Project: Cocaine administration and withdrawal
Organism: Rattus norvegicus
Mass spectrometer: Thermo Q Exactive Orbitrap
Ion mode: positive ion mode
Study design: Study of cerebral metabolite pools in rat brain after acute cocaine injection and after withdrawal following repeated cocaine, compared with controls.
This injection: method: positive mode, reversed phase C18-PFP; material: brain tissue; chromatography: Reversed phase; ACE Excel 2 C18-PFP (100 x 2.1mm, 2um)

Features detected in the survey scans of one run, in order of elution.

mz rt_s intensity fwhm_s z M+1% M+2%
465.3 266 3.1e4 3 - - -
268.8 266 3.0e4 9 - - -
626.0 266 1.1e5 2 - - -
608.7 266 4.6e4 3 - - -
614.1 266 3.5e4 3 - - -
621.1 266 3.4e4 3 - - -
470.6 266 2.9e4 2 - - -
991.9 267 4.7e4 7 - - -
642.4 267 3.2e4 2 - - -
640.6 267 9.9e4 2 - - -
486.3 267 6.9e4 3 1 43 -
978.1 267 6.6e4 5 1 49 -
989.2 267 6.3e4 7 1 82 -
845.6 267 4.4e4 4 - - -
629.0 267 3.7e4 2 - - -
472.3 267 2.8e4 6 - - -
655.3 268 1.2e5 3 - - -
198.9 268 1.1e5 40 - - -
496.0 268 1.0e5 2 - - -
201.0 268 7.7e4 32 - - -
497.2 268 7.2e4 2 - - -
656.8 268 5.2e4 2 - - -
985.8 268 4.8e4 5 - - -
644.0 268 3.6e4 2 - - -
491.8 268 3.3e4 3 - - -
671.6 268 3.8e4 2 - - -
881.6 268 3.6e4 4 - - -
908.2 268 3.2e4 4 - - -
478.6 268 3.0e4 3 - - -
507.1 269 9.7e4 2 1 42 -
669.9 269 7.2e4 2 1 39 -
290.2 269 6.8e4 2 - - -
291.2 269 4.0e4 1 - - -
844.5 269 3.9e4 2 - - -
839.9 269 3.0e4 4 - - -
789.0 269 2.8e4 3 - - -
866.0 269 1.1e5 5 - - -
906.2 269 4.7e4 3 - - -
851.2 269 4.4e4 4 1 54 -
943.7 269 4.3e4 3 - - -
883.4 269 4.3e4 3 - - -
836.3 269 4.2e4 3 1 59 -
951.8 269 3.6e4 6 - - -
519.1 269 3.5e4 3 - - -
509.4 269 3.3e4 3 - - -
928.4 269 3.2e4 3 - - -
790.8 269 3.2e4 1 - - -
913.5 269 3.1e4 3 - - -
94.4 269 2.9e4 12 - - -
972.5 269 2.8e4 3 - - -
819.4 270 1.3e5 3 - - -
865.7 270 1.3e5 3 1 52 -
95.4 270 1.2e5 9 - - -
816.6 270 1.1e5 2 1 64 -
811.3 270 9.7e4 2 1 74 -
871.3 270 9.6e4 3 1 69 -
805.3 270 7.6e4 3 1 42 -
986.0 270 6.8e4 2 - - -
820.8 270 6.8e4 3 1 51 -
204.1 270 6.5e4 5 - - -
518.1 270 5.3e4 2 - - -
824.7 270 4.9e4 4 - - -
684.7 270 4.7e4 2 - - -
885.0 270 4.6e4 3 1 71 -
886.9 270 4.3e4 4 - - -
826.6 270 4.1e4 3 1 81 -
878.3 270 4.1e4 3 - - -
856.6 270 3.9e4 3 1 57 -
862.1 270 3.1e4 3 - - -
846.6 270 3.1e4 4 - - -
938.2 270 3.0e4 5 - - -
500.9 270 2.8e4 2 - - -
808.9 270 1.3e5 3 - - -
810.6 270 1.0e5 2 - - -
816.1 270 1.0e5 4 - - -
818.5 270 8.8e4 2 - - -
699.2 270 8.5e4 1 - - -
815.6 270 8.4e4 4 - - -
960.7 270 5.0e4 2 - - -
841.6 270 4.6e4 3 - - -
702.7 270 4.5e4 3 - - -
977.8 270 4.3e4 2 - - -
825.5 270 4.3e4 2 - - -
877.2 270 4.2e4 4 - - -
919.2 270 3.9e4 3 - - -
891.2 270 3.4e4 4 - - -
949.4 270 3.2e4 3 - - -
389.3 270 3.1e4 4 - - -
933.1 270 3.0e4 4 1 67 -
708.2 270 2.9e4 2 - - -
247.2 271 1.0e5 2 1 21 -
465.0 271 9.8e4 2 - - -
838.8 271 7.9e4 2 - - -
865.3 271 6.6e4 4 - - -
830.4 271 6.3e4 2 1 49 -
842.5 271 6.1e4 2 - - -
812.8 271 5.9e4 4 - - -
470.8 271 5.5e4 2 - - -
916.3 271 4.8e4 3 - - -
284.0 271 3.8e4 3 - - -
877.8 271 3.2e4 4 - - -
864.0 271 3.1e4 2 - - -
839.5 271 6.2e4 3 1 26 -
522.9 271 5.0e4 2 - - -
535.7 271 4.6e4 2 - - -
449.9 271 4.3e4 2 - - -
448.8 271 3.8e4 2 - - -
539.3 271 3.8e4 2 - - -
254.3 271 3.2e4 2 - - -
512.3 271 3.0e4 4 - - -
928.9 271 2.8e4 4 - - -
540.0 271 8.5e4 2 - - -
433.4 271 8.3e4 2 1 41 -
992.8 271 7.9e4 1 - - -
942.3 271 6.6e4 2 - - -
541.2 271 6.4e4 2 - - -
714.1 271 5.8e4 2 1 40 -
527.2 271 4.7e4 2 1 56 -
210.2 272 1.3e5 2 - - -
208.3 272 1.3e5 2 - - -
926.4 272 6.7e4 4 1 31 -
231.2 272 6.3e4 2 - - -
534.0 272 4.8e4 2 - - -
884.6 272 4.7e4 6 - - -
992.1 272 4.3e4 3 - - -
268.1 272 4.2e4 3 - - -
232.2 272 3.5e4 2 - - -
989.6 272 2.9e4 3 - - -
551.0 272 8.9e4 2 1 54 -
538.1 272 4.9e4 2 - - -
542.5 272 4.3e4 2 - - -
999.7 272 3.6e4 2 - - -
869.1 272 3.1e4 6 - - -
562.1 273 8.1e4 2 - - -
563.3 273 7.5e4 2 - - -
557.8 273 6.2e4 2 1 44 -
544.9 273 5.6e4 2 - - -
206.2 273 4.1e4 6 - - -
993.5 273 3.5e4 2 - - -
744.0 273 3.2e4 2 - - -
981.8 273 7.0e4 3 - - -
848.2 273 5.9e4 3 - - -
986.4 273 4.1e4 2 1 53 -
549.2 273 4.1e4 2 1 51 -
743.2 273 3.6e4 2 - - -
977.6 273 6.7e4 3 - - -
754.5 273 5.8e4 2 - - -
918.6 273 5.0e4 3 - - -
572.8 273 5.0e4 3 - - -
892.9 273 2.8e4 2 - - -
331.1 274 5.0e4 3 - - -
856.1 274 4.6e4 3 - - -
314.2 274 4.2e4 2 - - -
585.2 274 3.8e4 4 - - -
239.1 274 3.7e4 6 - - -
315.2 274 3.7e4 2 - - -
330.1 274 3.7e4 3 - - -
758.0 274 3.3e4 1 - - -
332.1 274 3.0e4 2 - - -
233.7 274 3.0e4 3 - - -
775.6 274 2.8e4 3 - - -
256.0 274 1.1e5 2 - - -
772.8 274 6.2e4 2 - - -
330.9 274 5.4e4 5 - - -
840.1 274 4.1e4 3 - - -
926.0 274 3.3e4 3 - - -
261.2 274 3.1e4 3 - - -
903.3 274 2.8e4 4 - - -
575.7 274 2.8e4 1 1 48 -
192.2 275 9.6e4 2 - - -
889.7 275 9.4e4 2 1 33 24
595.2 275 7.1e4 2 - - -
895.3 275 6.8e4 3 1 59 -
822.2 275 5.0e4 3 - - -
897.1 275 4.5e4 2 1 40 -
787.5 275 4.1e4 4 - - -
872.6 275 3.8e4 2 - - -
241.6 275 3.5e4 3 - - -
907.1 275 3.3e4 4 - - -
904.1 275 2.8e4 2 - - -
832.9 275 6.1e4 2 1 26 -
827.2 275 5.5e4 3 - - -
927.5 275 4.9e4 2 - - -
840.6 275 4.5e4 4 - - -
911.5 275 3.3e4 5 - - -
910.3 275 3.3e4 4 - - -
843.0 275 2.9e4 3 1 55 -
586.6 275 2.8e4 2 - - -
606.2 276 7.2e4 2 - - -
837.5 276 4.5e4 3 - - -
172.3 276 3.6e4 6 - - -
834.8 276 3.5e4 7 - - -
208.8 276 3.3e4 4 - - -
789.1 276 2.8e4 4 - - -
907.5 276 2.8e4 4 - - -
951.0 276 8.7e4 3 - - -
816.5 276 5.0e4 2 - - -
915.8 276 4.4e4 3 - - -
604.0 276 3.9e4 3 - - -
617.3 276 3.0e4 2 - - -
911.0 276 2.9e4 5 - - -
849.0 277 1.1e5 2 - - -
887.0 277 8.1e4 3 - - -
211.1 277 3.2e4 2 - - -
831.0 277 3.1e4 1 - - -
860.2 277 1.0e5 1 - - -
619.6 277 3.2e4 2 - - -
510.1 278 4.1e4 2 - - -
223.0 278 7.6e4 2 - - -
506.5 278 4.1e4 2 - - -
224.0 278 3.8e4 2 - - -
204.4 279 4.1e4 9 - - -
541.6 280 3.3e4 3 - - -
595.3 282 2.8e4 3 - - -
179.2 282 3.0e4 2 - - -
577.2 282 2.9e4 4 - - -
937.3 283 4.5e4 2 - - -
587.3 283 3.4e4 3 - - -
609.0 283 3.2e4 2 - - -
601.4 283 4.9e4 2 - - -
605.0 283 4.1e4 1 - - -
629.5 284 5.4e4 3 - - -
261.2 284 4.0e4 2 - - -
637.9 284 2.8e4 4 - - -
270.0 284 2.8e4 3 - - -
255.5 284 3.7e4 4 - - -
621.0 284 3.5e4 3 - - -
612.4 284 3.4e4 4 - - -
172.4 284 2.8e4 5 - - -
204.9 284 4.1e4 7 - - -
525.1 284 4.1e4 3 - - -
631.9 284 4.0e4 3 - - -
534.4 284 3.2e4 3 - - -
624.0 284 3.1e4 2 - - -
164.5 284 3.1e4 2 - - -
639.7 285 4.7e4 2 - - -
521.5 285 3.1e4 3 - - -
540.6 285 3.1e4 3 - - -
969.2 285 7.5e4 3 - - -
932.0 285 4.2e4 4 - - -
532.7 285 4.0e4 2 1 30 -
195.9 286 7.8e4 15 - - -
379.2 286 5.2e4 2 - - -
550.1 286 3.5e4 2 - - -
553.4 286 3.3e4 2 1 45 -
561.6 286 3.1e4 2 - - -
401.4 286 5.2e4 2 1 16 -
892.0 287 7.3e4 3 - - -
946.1 287 5.6e4 4 - - -
999.6 287 5.0e4 2 - - -
814.3 287 4.7e4 3 - - -
94.5 287 4.4e4 5 - - -
205.2 287 3.2e4 6 - - -
947.1 288 1.3e5 3 - - -
228.3 288 5.1e4 2 - - -
244.2 288 7.8e4 2 - - -
910.0 288 3.8e4 4 - - -
200.3 289 4.4e4 12 - - -
894.0 289 8.3e4 3 - - -
869.2 290 1.3e5 1 - - -
835.3 290 9.9e4 2 - - -
865.4 290 9.7e4 3 1 71 -
905.5 290 7.2e4 2 - - -
823.1 290 5.8e4 4 - - -
794.2 290 5.4e4 4 - - -
999.8 291 1.2e5 5 - - -
853.1 291 1.2e5 4 - - -
892.9 291 1.1e5 5 - - -
966.5 291 1.1e5 2 - - -
879.9 291 1.1e5 5 - - -
932.5 291 9.8e4 3 - - -
981.4 291 8.6e4 3 - - -
995.9 291 8.0e4 4 - - -
884.0 291 6.2e4 3 - - -
915.2 291 3.8e4 5 - - -
336.4 291 3.6e4 2 - - -
857.0 291 2.9e4 4 - - -
901.5 291 9.4e4 4 - - -
958.3 291 9.2e4 2 - - -
915.7 291 8.5e4 4 - - -
973.8 291 7.1e4 3 - - -
973.0 291 7.0e4 2 - - -
899.9 291 6.2e4 2 - - -
988.2 291 5.6e4 2 - - -
829.0 291 5.6e4 3 - - -
890.5 292 1.3e5 3 - - -
876.0 292 4.6e4 4 - - -
760.0 292 1.3e5 5 1 15 -
930.6 292 1.2e5 5 - - -
831.7 292 8.7e4 2 1 28 -
929.7 292 5.2e4 4 - - -
195.1 292 4.6e4 2 - - -
941.3 292 4.5e4 5 - - -
771.6 292 4.2e4 3 - - -
219.1 292 3.9e4 5 - - -
727.2 292 2.9e4 2 - - -
912.1 293 1.2e5 4 1 53 -
787.7 293 8.4e4 2 - - -
909.1 293 8.4e4 4 - - -
999.3 293 8.3e4 6 - - -
975.7 293 8.3e4 3 - - -
854.1 293 5.2e4 3 - - -
721.1 293 3.9e4 3 - - -
784.2 293 3.5e4 4 - - -
796.0 293 3.4e4 3 - - -
970.5 293 1.0e5 2 - - -
881.5 293 9.7e4 2 - - -
803.8 293 9.3e4 2 - - -
957.0 293 9.2e4 3 1 55 -
862.4 293 5.9e4 3 - - -
853.5 293 4.7e4 3 - - -
885.4 293 4.7e4 3 - - -
870.3 293 4.5e4 4 - - -
743.6 293 3.5e4 3 - - -
206.1 293 3.3e4 5 - - -
955.6 293 1.0e5 6 - - -
959.9 293 8.9e4 1 - - -
725.6 293 8.8e4 3 - - -
886.0 293 3.5e4 2 - - -
842.6 293 2.9e4 3 - - -
987.1 294 8.8e4 6 - - -
973.5 294 4.5e4 2 - - -
811.2 294 3.8e4 2 - - -
905.0 294 3.5e4 3 - - -
895.1 294 3.4e4 3 - - -
194.8 294 3.7e4 9 - - -
164.9 295 8.3e4 4 - - -
887.6 295 6.7e4 3 - - -
986.5 295 4.3e4 5 - - -
720.8 295 3.4e4 2 - - -
905.5 295 3.1e4 3 - - -
813.0 295 2.8e4 4 - - -
831.5 295 6.8e4 3 - - -
980.2 295 5.5e4 2 - - -
922.3 295 5.5e4 3 - - -
262.8 296 9.3e4 3 1 17 -
805.7 296 4.5e4 2 - - -
932.5 296 4.4e4 4 - - -
374.8 296 1.3e5 2 - - -
265.0 296 7.1e4 2 1 30 -
960.6 296 6.6e4 4 - - -
405.4 296 6.2e4 3 - - -
376.8 296 5.7e4 2 - - -
408.5 296 5.5e4 3 1 37 -
390.5 296 4.8e4 3 - - -
292.3 296 4.3e4 2 - - -
374.0 296 4.2e4 3 - - -
406.5 296 4.0e4 2 - - -
270.2 296 3.7e4 2 - - -
293.7 296 3.5e4 4 - - -
965.3 296 3.3e4 3 - - -
410.4 296 3.2e4 5 - - -
296.4 296 2.9e4 2 - - -
176.3 296 2.8e4 2 - - -
447.2 296 2.8e4 3 - - -
253.2 297 7.0e4 3 - - -
930.4 297 6.1e4 1 - - -
390.9 297 3.4e4 3 - - -
966.5 297 9.8e4 2 - - -
196.2 297 4.3e4 3 - - -
932.9 297 3.2e4 5 - - -
854.0 298 3.4e4 3 - - -
836.7 298 2.8e4 3 - - -
500.3 298 2.8e4 4 1 26 -
954.3 298 3.9e4 6 - - -
948.8 298 3.0e4 4 - - -
505.5 299 3.6e4 3 1 23 -
179.2 299 1.2e5 2 - - -
945.3 299 3.2e4 5 - - -
473.5 300 1.3e5 2 1 31 -
451.3 300 7.0e4 2 1 43 -
467.4 300 6.7e4 3 - - -
503.5 300 4.0e4 2 - - -
908.0 300 3.6e4 2 - - -
498.2 300 5.4e4 2 - - -
86.5 300 3.2e4 8 - - -
997.6 301 8.1e4 4 - - -
246.1 301 4.0e4 5 - - -
250.1 301 3.8e4 2 - - -
996.3 301 3.1e4 3 - - -
326.5 302 1.1e5 1 - - -
984.6 302 5.1e4 4 - - -
170.1 302 3.2e4 2 - - -
215.2 302 3.1e4 4 - - -
982.4 302 3.0e4 4 - - -
232.1 302 3.4e4 5 - - -
937.0 302 3.3e4 3 - - -
299.3 303 5.9e4 5 - - -
300.2 303 5.7e4 3 - - -
200.1 303 4.3e4 4 - - -
305.2 303 3.7e4 2 - - -
171.2 303 3.5e4 20 - - -
483.8 303 4.4e4 4 - - -
337.2 303 3.0e4 3 - - -
195.1 304 9.8e4 4 - - -
447.0 304 5.5e4 3 1 39 -
248.1 304 5.1e4 2 - - -
271.2 304 5.1e4 3 - - -
233.2 304 4.5e4 6 - - -
231.1 304 3.5e4 2 - - -
